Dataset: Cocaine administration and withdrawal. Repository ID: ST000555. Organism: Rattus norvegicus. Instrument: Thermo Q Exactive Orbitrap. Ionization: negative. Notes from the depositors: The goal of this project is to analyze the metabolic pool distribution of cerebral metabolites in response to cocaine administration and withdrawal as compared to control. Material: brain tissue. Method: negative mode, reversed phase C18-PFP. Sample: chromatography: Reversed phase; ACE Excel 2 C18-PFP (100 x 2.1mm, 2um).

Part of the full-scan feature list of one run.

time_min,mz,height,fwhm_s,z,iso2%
3.46,852.1,7.0e3,4,-,-
3.46,129.1,6.4e3,3,-,-
3.46,671.9,5.4e3,3,-,-
3.47,659.7,1.8e4,2,-,-
3.47,948.0,1.0e4,5,-,-
3.47,939.3,9.2e3,4,-,-
3.47,861.6,8.2e3,2,-,-
3.47,938.0,8.0e3,4,-,-
3.48,894.1,2.6e4,4,-,-
3.48,904.9,6.7e3,2,-,-
3.49,386.3,1.2e4,2,1,-
3.49,938.8,9.1e3,3,-,-
3.49,350.2,8.6e3,2,-,-
3.49,351.2,5.5e3,2,-,-
3.50,239.0,7.7e3,4,-,-
3.50,680.6,6.0e3,2,-,-
3.50,914.9,5.9e3,3,-,-
3.50,870.3,1.2e4,2,1,-
3.50,195.1,1.1e4,3,-,-
3.50,802.3,7.4e3,2,1,-
3.50,390.3,6.3e3,2,-,-
3.50,323.2,6.2e3,3,-,-
3.50,334.2,5.4e3,2,1,-
3.51,798.6,1.6e4,3,1,-
3.51,638.9,1.3e4,2,-,-
3.51,759.2,8.8e3,4,1,-
3.51,977.8,7.4e3,2,-,-
3.52,375.1,1.5e4,3,-,-
3.52,872.6,7.6e3,5,1,-
3.53,964.5,2.1e4,3,1,-
3.53,578.4,1.6e4,3,1,-
3.53,724.0,1.4e4,3,-,-
3.54,708.6,2.2e4,3,1,-
3.54,415.2,1.2e4,2,1,-
3.54,207.1,1.0e4,2,1,17
3.55,619.1,2.4e4,2,1,-
3.55,377.2,7.1e3,2,1,-
3.56,901.3,6.8e3,3,-,-
3.57,872.1,6.0e3,3,-,-
3.57,866.8,5.7e3,2,-,-
3.59,892.3,1.1e4,2,1,-
3.59,902.9,7.6e3,2,-,-
3.59,997.5,2.7e4,4,-,-
3.59,755.6,8.7e3,2,1,-
3.60,487.4,2.0e4,2,1,-
3.60,512.6,1.8e4,3,-,-
3.60,489.4,9.5e3,2,1,-
3.60,473.4,7.6e3,3,-,-
3.60,528.2,6.5e3,2,-,-
3.60,929.7,6.4e3,3,1,-
3.61,345.2,8.8e3,2,-,-
3.61,934.6,7.5e3,3,-,-
3.61,996.8,5.4e3,4,-,-
3.62,457.2,2.3e4,2,1,-
3.62,885.5,7.5e3,2,-,-
3.62,935.2,7.4e3,5,-,-
3.62,874.3,5.7e3,2,-,-
3.62,868.9,5.7e3,3,-,-
3.63,857.6,8.5e3,2,-,-
3.63,996.3,7.6e3,2,-,-
3.63,901.2,6.9e3,3,1,-
3.64,816.4,1.6e4,2,1,-
3.64,428.3,9.6e3,4,1,-
3.64,777.5,8.3e3,2,-,-
3.64,758.7,7.4e3,4,1,-
3.65,243.2,7.9e3,4,-,-
3.66,271.1,9.1e3,3,-,-
3.67,410.3,2.7e4,3,1,8
3.67,856.8,1.8e4,4,-,-
3.67,985.3,1.6e4,3,-,-
3.67,828.3,1.5e4,3,1,-
3.67,984.5,1.0e4,3,-,-
3.67,662.6,8.5e3,2,-,-
3.67,336.2,8.1e3,2,-,-
3.67,279.3,5.6e3,2,-,-
3.68,903.4,1.8e4,3,1,-
3.68,898.5,1.8e4,2,1,-
3.68,680.0,7.8e3,2,-,-
3.68,956.5,7.4e3,3,1,-
3.68,995.7,7.0e3,3,-,-
3.68,587.4,5.8e3,3,-,-
3.68,933.7,2.2e4,3,1,-
3.68,916.7,9.5e3,3,1,-
3.68,408.2,9.2e3,2,-,-
3.68,430.4,6.1e3,6,-,-
3.69,143.1,1.9e4,2,-,-
3.69,405.3,1.7e4,3,1,-
3.69,728.5,9.3e3,3,1,-
3.69,986.0,8.7e3,1,1,-
3.69,669.3,8.0e3,2,1,-
3.69,944.8,6.8e3,3,1,-
3.70,830.9,1.0e4,3,1,-
3.70,197.0,9.0e3,2,-,-
3.71,621.8,7.0e3,5,-,-
3.72,853.1,2.6e4,2,-,-
3.72,726.9,1.6e4,3,-,-
3.72,926.1,8.4e3,2,-,-
3.72,694.5,8.3e3,3,-,-
3.72,961.6,7.4e3,3,1,19
3.72,358.0,6.7e3,4,1,-
3.72,486.4,5.3e3,2,-,-
3.73,682.3,1.1e4,2,1,-
3.73,879.6,6.5e3,5,-,-
3.73,745.3,6.1e3,3,-,-
3.73,993.5,5.6e3,4,1,-
3.73,777.5,2.7e4,2,1,-
3.73,720.6,8.4e3,3,-,-
3.73,705.0,7.2e3,3,-,-
3.73,463.3,5.8e3,5,-,-
3.74,622.2,7.3e3,1,-,-
3.74,283.3,6.7e3,4,-,-
3.74,128.1,5.8e3,2,-,-
3.75,997.8,3.1e4,3,-,-
3.75,806.0,2.4e4,4,1,-
3.75,906.1,5.5e3,3,1,-
3.76,241.1,2.0e4,2,1,-
3.76,956.9,8.0e3,4,-,-
3.77,751.7,2.6e4,4,-,-
3.77,601.1,1.4e4,4,-,-
3.77,341.3,7.0e3,4,-,-
3.78,984.5,7.0e3,5,-,-
3.78,641.7,3.0e4,4,-,-
3.78,830.6,1.6e4,2,-,-
3.78,985.0,8.9e3,4,-,-
3.78,250.7,8.1e3,4,-,-
3.79,198.2,7.2e3,3,-,-
3.79,397.2,6.9e3,2,-,-
3.79,930.1,6.1e3,2,-,-
3.79,330.2,5.6e3,3,-,-
3.80,973.8,2.0e4,3,1,-
3.80,780.1,1.2e4,4,1,-
3.81,969.3,1.4e4,4,1,-
3.81,720.1,8.1e3,3,-,-
3.81,789.5,7.1e3,3,1,-
3.81,980.7,6.6e3,4,-,-
3.81,994.9,6.1e3,2,1,-
3.82,820.0,2.1e4,2,1,-
3.82,491.6,6.4e3,3,-,-
3.82,924.1,5.3e3,3,-,-
3.82,980.2,5.3e3,4,-,-
3.82,479.2,6.7e3,3,-,-
3.82,228.2,5.7e3,3,-,-
3.83,281.2,1.8e4,4,1,-
3.83,770.9,7.5e3,3,-,-
3.84,770.6,7.8e3,5,-,-
3.84,876.9,6.3e3,3,1,-
3.84,632.5,5.5e3,4,-,-
3.85,887.9,3.2e4,3,1,-
3.85,698.2,2.3e4,3,-,-
3.85,532.3,2.0e4,2,1,-
3.85,988.2,1.4e4,4,-,-
3.85,494.2,1.4e4,2,1,-
3.85,601.3,1.0e4,2,1,26
3.85,558.4,7.9e3,2,-,-
3.86,987.8,3.3e4,3,1,-
3.86,364.2,2.3e4,2,1,10
3.86,249.1,5.6e3,3,-,-
3.86,661.4,5.5e3,1,-,-
3.86,414.2,5.4e3,8,-,-
3.87,708.3,2.4e4,2,1,-
3.87,944.6,1.3e4,2,1,-
3.87,363.2,1.3e4,2,-,-
3.87,570.4,8.5e3,2,1,21
3.87,317.2,6.7e3,2,1,-
3.87,763.2,6.0e3,4,-,-
3.87,762.5,2.9e4,2,-,-
3.87,599.2,2.5e4,2,-,-
3.87,609.9,2.3e4,2,-,-
3.87,999.0,2.2e4,3,1,-
3.87,346.1,2.0e4,2,1,-
3.87,688.3,7.7e3,3,-,-
3.87,595.4,5.4e3,5,-,-
3.88,744.5,1.9e4,2,1,-
3.88,651.2,8.1e3,2,-,-
3.88,596.2,7.6e3,2,-,-
3.88,860.4,7.6e3,4,-,-
3.88,499.3,6.8e3,2,1,-
3.88,992.9,5.3e3,3,1,-
3.89,477.4,2.7e4,2,1,-
3.89,650.5,2.6e4,2,-,-
3.89,813.2,2.5e4,3,-,-
3.89,430.3,7.5e3,3,-,-
3.89,748.6,5.7e3,3,-,-
3.90,411.3,8.6e3,2,1,-
3.90,995.2,6.5e3,3,1,-
3.91,636.3,3.2e4,2,-,-
3.91,250.6,2.1e4,2,-,-
3.91,885.0,1.8e4,3,-,-
3.92,251.2,7.5e3,3,-,-
3.92,149.9,5.9e3,2,-,-
3.92,518.0,1.2e4,2,-,-
3.92,373.3,1.1e4,2,1,-
3.92,228.2,6.7e3,3,-,-
3.93,809.5,9.9e3,1,-,-
3.93,483.3,8.1e3,2,1,-
3.94,864.3,2.2e4,3,-,-
3.94,852.9,1.1e4,2,-,-
3.94,586.3,9.3e3,4,-,-
3.94,781.9,6.0e3,3,-,-
3.95,975.3,5.3e3,4,-,-
